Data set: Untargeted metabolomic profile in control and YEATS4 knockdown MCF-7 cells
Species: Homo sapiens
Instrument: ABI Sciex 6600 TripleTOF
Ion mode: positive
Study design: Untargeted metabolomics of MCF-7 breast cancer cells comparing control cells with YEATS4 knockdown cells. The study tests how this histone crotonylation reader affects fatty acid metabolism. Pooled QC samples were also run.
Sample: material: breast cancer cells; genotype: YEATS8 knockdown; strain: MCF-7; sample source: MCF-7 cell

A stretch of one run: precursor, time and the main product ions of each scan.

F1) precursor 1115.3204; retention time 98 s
(143.1897 8)
(158.1942 8)
(160.0343 8)
(168.8570 8)
(184.0838 17)
(188.2197 8)
(195.1698 8)
(201.0245 8)
(339.1229 8)
(362.3682 8)
(435.9579 8)
(445.7365 8)
(451.8936 8)
(465.3797 8)
(468.3556 8)
(476.2568 8)
(477.4384 8)
(481.2753 8)
(492.7784 17)
(547.2867 8)
(554.5834 8)
(555.4078 8)
(556.0472 8)
(601.5544 83)
(732.5818 17)
(742.5703 100)
(754.5707 17)
(1115.3278 46)

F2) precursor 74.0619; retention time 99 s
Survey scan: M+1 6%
(41.0277 5)
(42.0357 27)
(43.0172 47)
(44.0492 18)
(45.0350 33)
(46.0669 28)
(52.6733 2)
(53.0156 5)
(53.9994 7)
(56.0509 100)
(57.0347 89)
(58.0293 10)
(59.0378 13)
(63.3287 2)
(74.0624 12)

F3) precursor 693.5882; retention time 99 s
(86.0982 3)
(125.0024 1)
(184.0799 100)
(185.0804 19)

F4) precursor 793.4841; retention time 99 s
(184.0799 100)
(185.0842 12)
(203.9843 3)
(206.7899 3)
(210.2071 3)
(297.8227 3)
(300.3260 3)
(310.7512 3)
(311.6983 3)
(320.2794 3)
(332.7322 3)
(346.1568 3)
(349.8297 3)
(351.2717 3)
(352.1968 3)
(419.4440 6)
(438.2053 6)
(533.3443 6)
(610.4348 9)
(622.4343 6)
(651.5530 12)
(652.5722 75)
(690.4283 6)
(693.5449 60)
(729.5416 6)
(730.5289 6)
(775.5725 6)
(776.5630 9)

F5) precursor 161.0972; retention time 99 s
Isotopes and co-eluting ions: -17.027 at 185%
(41.0403 5)
(56.0499 11)
(84.0463 100)
(144.0723 2)

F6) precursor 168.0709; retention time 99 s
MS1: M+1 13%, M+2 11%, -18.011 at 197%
(41.0403 4)
(53.0391 9)
(65.0390 10)
(67.0559 49)
(77.0404 9)
(78.0354 2)
(79.0567 5)
(84.0489 1)
(93.0588 4)
(94.0675 100)
(95.0500 1)
(104.0528 2)
(106.0665 19)
(110.0635 2)
(122.0628 62)
(148.0415 2)
(150.0592 98)
(168.0726 2)

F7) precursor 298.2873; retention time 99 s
(61.0118 5)
(75.0271 2)
(119.0385 1)
(136.0661 100)

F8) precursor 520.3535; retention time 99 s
(42.9988 2)
(45.0350 10)
(55.0360 2)
(61.0107 4)
(72.0719 2)
(73.0500 2)
(87.0463 6)
(89.0613 62)
(91.0793 4)
(99.0454 4)
(110.1048 2)
(119.0400 4)
(131.0735 4)
(133.0908 32)
(135.0680 2)
(136.0645 100)
(143.1225 2)
(164.0972 2)
(175.1139 2)
(177.1188 17)
(184.0838 2)
(198.9100 2)
(221.1555 4)
(239.1314 2)
(265.1862 2)
(282.0521 2)
(298.3615 6)
(503.3290 10)

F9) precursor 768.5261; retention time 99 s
(52.0388 1)
(64.0758 1)
(66.0094 1)
(86.0982 5)
(162.9632 4)
(184.0800 36)
(184.8722 1)
(185.0709 1)
(186.0799 1)
(189.8273 1)
(199.8566 1)
(204.1409 1)
(263.1100 3)
(339.3144 3)
(361.2962 3)
(494.5614 3)
(502.3048 3)
(503.7264 3)
(563.5252 3)
(568.6847 3)
(585.5073 4)
(609.4217 3)
(626.5436 4)
(627.5712 31)
(669.2641 3)
(709.4426 25)
(750.5265 4)
(768.5245 100)

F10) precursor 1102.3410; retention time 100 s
(96.9558 64)
(129.1275 64)
(148.8514 64)
(151.8861 64)
(154.1583 64)
(180.1900 64)
(182.7933 64)
(192.8696 64)
(244.1955 64)
(246.0459 64)
(261.7394 64)
(262.1466 64)
(325.1572 64)
(331.1756 64)
(345.9766 64)
(430.2080 64)
(478.7689 64)
(489.6605 64)
(491.6871 64)
(505.4026 64)
(506.4332 64)
(507.4236 64)
(515.6304 64)
(532.1282 64)
(535.1539 64)
(540.7833 64)
(550.7179 64)
(730.5558 100)

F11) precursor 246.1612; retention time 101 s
(41.0412 8)
(44.0492 10)
(55.0548 61)
(57.0708 17)
(57.9876 7)
(58.9968 100)
(61.0140 7)
(67.0548 47)
(69.0698 89)
(74.0068 8)
(76.0224 29)
(79.0592 13)
(81.0724 85)
(83.0866 54)
(87.0305 67)
(88.0245 22)
(90.0414 7)
(95.0884 8)
(97.1039 7)
(99.0272 10)
(101.0414 32)
(105.0068 25)
(116.0552 35)
(123.1209 8)
(136.0677 7)
(142.1623 87)
(200.1527 53)
(229.1303 16)

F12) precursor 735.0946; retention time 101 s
(86.0982 3)
(125.0024 2)
(184.0799 100)
(185.0824 23)
(186.0836 14)
(187.0857 1)
